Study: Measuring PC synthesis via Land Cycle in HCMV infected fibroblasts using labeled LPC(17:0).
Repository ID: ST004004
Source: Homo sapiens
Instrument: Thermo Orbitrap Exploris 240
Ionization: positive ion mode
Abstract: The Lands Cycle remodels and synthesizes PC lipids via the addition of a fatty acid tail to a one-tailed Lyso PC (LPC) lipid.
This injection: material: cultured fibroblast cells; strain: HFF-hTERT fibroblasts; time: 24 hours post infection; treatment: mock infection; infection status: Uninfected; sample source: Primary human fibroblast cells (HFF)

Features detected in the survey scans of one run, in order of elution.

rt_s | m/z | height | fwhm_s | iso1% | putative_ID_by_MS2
801 | 992.957 | 1.2e6 | 6 | 72 |
805 | 934.878 | 1.1e6 | 6 | 63 |
808 | 776.727 | 2.0e6 | 5 | 60 |
808 | 960.894 | 1.8e6 | 7 | 62 | C61H118NO6+
808 | 860.821 | 1.3e6 | 5 | 64 |
808 | 781.682 | 1.1e6 | 5 | 54 |
808 | 1044.988 | 9.6e5 | 6 | 68 |
813 | 986.910 | 1.0e6 | 7 | 73 |
817 | 922.857 | 1.4e6 | 5 | 70 |
821 | 752.727 | 5.1e6 | 5 | 58 | CE 24:1, C51H90O2 [M+NH4]+
821 | 836.821 | 4.2e6 | 5 | 64 |
821 | 757.682 | 4.1e6 | 5 | 58 |
821 | 369.352 | 3.3e6 | 5 | 31 |
821 | 948.873 | 1.8e6 | 5 | 69 |
821 | 1032.967 | 8.3e5 | 5 | 67 |
821 | 822.805 | 7.9e5 | 4 | 54 |
826 | 778.743 | 8.7e5 | 6 | 57 |
828 | 962.910 | 7.9e5 | 7 | 61 |
831 | 988.926 | 1.2e6 | 6 | 69 |
831 | 1073.020 | 8.3e5 | 6 | 70 |
845 | 780.758 | 2.2e6 | 4 | 61 |
845 | 864.852 | 1.8e6 | 5 | 67 |
845 | 785.714 | 1.7e6 | 5 | 55 |
845 | 369.352 | 1.5e6 | 6 | 33 |
1031 | 256.263 | 8.7e6 | 570 | 17 |
1031 | 284.295 | 8.2e6 | 427 | 19 |
1031 | 397.331 | 4.2e6 | 3 | 26 | C24H45O4+
1031 | 425.363 | 2.8e6 | 3 | 26 | C26H49O4+
1031 | 663.453 | 2.5e6 | 3 | 44 |
1031 | 369.300 | 2.2e6 | 3 | 23 | C22H41O4+
1031 | 441.225 | 1.5e6 | 480 | 25 |
1031 | 394.222 | 1.5e6 | 616 | 24 |
1031 | 358.201 | 1.4e6 | 643 | 21 |
1031 | 376.212 | 1.2e6 | 618 | 21 |
1031 | 453.394 | 1.2e6 | 3 | 28 |
1031 | 436.269 | 1.1e6 | 538 | 22 |
1031 | 671.601 | 1.1e6 | 218 | 25 |
1031 | 209.117 | 1.0e6 | 13 | 14 |
1031 | 764.573 | 9.5e5 | 3 | 51 |
1031 | 902.816 | 9.4e5 | 3 | 55 |
